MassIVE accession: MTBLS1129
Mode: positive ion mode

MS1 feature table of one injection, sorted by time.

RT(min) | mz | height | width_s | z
3.54 | 782.563 | 2.3e3 | 11 | -
3.54 | 901.862 | 1.1e4 | 2 | 2
3.54 | 171.149 | 9.1e3 | 3 | -
3.54 | 687.136 | 4.7e3 | 3 | -
3.54 | 614.229 | 4.5e3 | 2 | 3
3.54 | 679.352 | 2.8e3 | 3 | 2
3.54 | 460.925 | 2.6e3 | 2 | 2
3.54 | 620.255 | 2.5e3 | 2 | -
3.54 | 245.914 | 2.2e3 | 13 | -
3.54 | 557.468 | 2.2e3 | 4 | -
3.54 | 921.341 | 2.1e3 | 3 | 2
3.55 | 893.877 | 7.3e3 | 2 | 2
3.55 | 724.695 | 3.0e3 | 2 | 3
3.55 | 544.028 | 2.9e3 | 2 | -
3.55 | 719.376 | 2.8e3 | 3 | 3
3.55 | 543.774 | 2.2e3 | 2 | 2
3.56 | 842.813 | 2.2e3 | 2 | -
3.56 | 648.767 | 9.9e3 | 2 | 2
3.56 | 977.228 | 5.5e3 | 2 | -
3.56 | 976.226 | 4.8e3 | 2 | -
3.56 | 629.792 | 4.1e3 | 2 | 2
3.56 | 554.261 | 3.4e3 | 4 | 2
3.56 | 843.014 | 2.7e3 | 2 | -
3.56 | 535.287 | 2.7e3 | 4 | 2
3.56 | 843.216 | 2.5e3 | 3 | -
3.56 | 920.153 | 2.4e3 | 2 | 2
3.56 | 667.735 | 2.3e3 | 2 | 2
3.56 | 640.779 | 2.3e3 | 2 | -
3.56 | 369.844 | 2.2e3 | 4 | 3
3.57 | 976.730 | 1.1e4 | 2 | 1
3.57 | 976.478 | 1.0e4 | 2 | 2
3.57 | 635.979 | 4.6e3 | 3 | 3
3.57 | 942.467 | 2.5e3 | 3 | 2
3.57 | 919.900 | 2.4e3 | 2 | -
3.57 | 779.727 | 2.3e3 | 2 | -
3.57 | 920.489 | 6.9e3 | 3 | 2
3.57 | 613.996 | 5.8e3 | 3 | 3
3.57 | 608.304 | 4.9e3 | 2 | 3
3.57 | 626.644 | 4.5e3 | 3 | 3
3.57 | 590.282 | 4.5e3 | 3 | -
3.57 | 737.601 | 4.3e3 | 3 | -
3.57 | 746.585 | 2.9e3 | 3 | -
3.57 | 746.387 | 2.9e3 | 3 | -
3.57 | 590.480 | 2.8e3 | 3 | -
3.57 | 737.098 | 2.7e3 | 3 | 1
3.57 | 643.405 | 2.3e3 | 2 | 2
3.57 | 622.155 | 2.3e3 | 3 | 3
3.58 | 737.346 | 5.8e3 | 4 | -
3.58 | 590.081 | 5.0e3 | 3 | -
3.58 | 592.818 | 4.3e3 | 2 | 2
3.58 | 589.881 | 2.9e3 | 2 | -
3.58 | 789.725 | 2.9e3 | 3 | 3
3.58 | 737.848 | 2.6e3 | 3 | -
3.58 | 209.201 | 2.1e3 | 3 | -
3.60 | 725.845 | 9.2e3 | 2 | 2
3.60 | 733.828 | 7.6e3 | 2 | 2
3.60 | 489.554 | 5.3e3 | 2 | 3
3.60 | 471.579 | 3.7e3 | 2 | 3
3.60 | 199.189 | 3.5e3 | 180 | -
3.60 | 665.417 | 2.5e3 | 2 | 2
3.60 | 563.806 | 2.4e3 | 3 | 2
3.60 | 728.852 | 2.2e3 | 2 | 2
3.61 | 717.862 | 6.3e3 | 2 | 2
3.61 | 998.499 | 5.9e3 | 3 | -
3.61 | 736.836 | 4.7e3 | 2 | -
3.61 | 998.097 | 3.7e3 | 3 | 1
3.61 | 584.566 | 2.7e3 | 2 | -
3.61 | 894.396 | 7.5e3 | 2 | 1
3.61 | 904.388 | 6.5e3 | 2 | 1
3.61 | 236.168 | 5.9e3 | 4 | -
3.61 | 904.136 | 5.6e3 | 2 | 2
3.61 | 998.696 | 4.7e3 | 3 | -
3.61 | 998.297 | 4.7e3 | 3 | -
3.61 | 832.083 | 4.2e3 | 3 | 3
3.61 | 723.510 | 4.0e3 | 2 | 1
3.61 | 890.907 | 4.0e3 | 2 | 2
3.61 | 900.142 | 3.9e3 | 2 | 2
3.61 | 900.391 | 3.8e3 | 3 | -
3.61 | 885.159 | 3.8e3 | 3 | 2
3.61 | 890.656 | 3.4e3 | 2 | 2
3.61 | 998.903 | 3.3e3 | 3 | -
3.61 | 903.884 | 3.3e3 | 2 | 1
3.61 | 831.914 | 3.2e3 | 2 | 3
3.61 | 725.552 | 2.9e3 | 20 | -
3.61 | 723.912 | 2.9e3 | 2 | -
3.61 | 866.402 | 2.4e3 | 2 | 1
3.61 | 866.652 | 2.1e3 | 2 | -
3.62 | 118.064 | 6.8e3 | 15 | -
3.62 | 885.419 | 4.7e3 | 3 | -
3.62 | 723.715 | 3.1e3 | 2 | -
3.62 | 633.843 | 2.8e3 | 2 | 2
3.62 | 884.910 | 2.4e3 | 2 | 1
3.62 | 808.375 | 2.1e3 | 2 | 3
3.62 | 217.104 | 5.2e3 | 2 | -
3.62 | 199.129 | 4.6e3 | 1 | -
3.62 | 295.049 | 4.0e3 | 3 | -
3.62 | 687.430 | 2.4e3 | 2 | 2
3.62 | 289.926 | 2.1e3 | 135 | -
3.63 | 646.322 | 5.1e3 | 3 | 2
3.63 | 704.577 | 3.1e3 | 24 | -
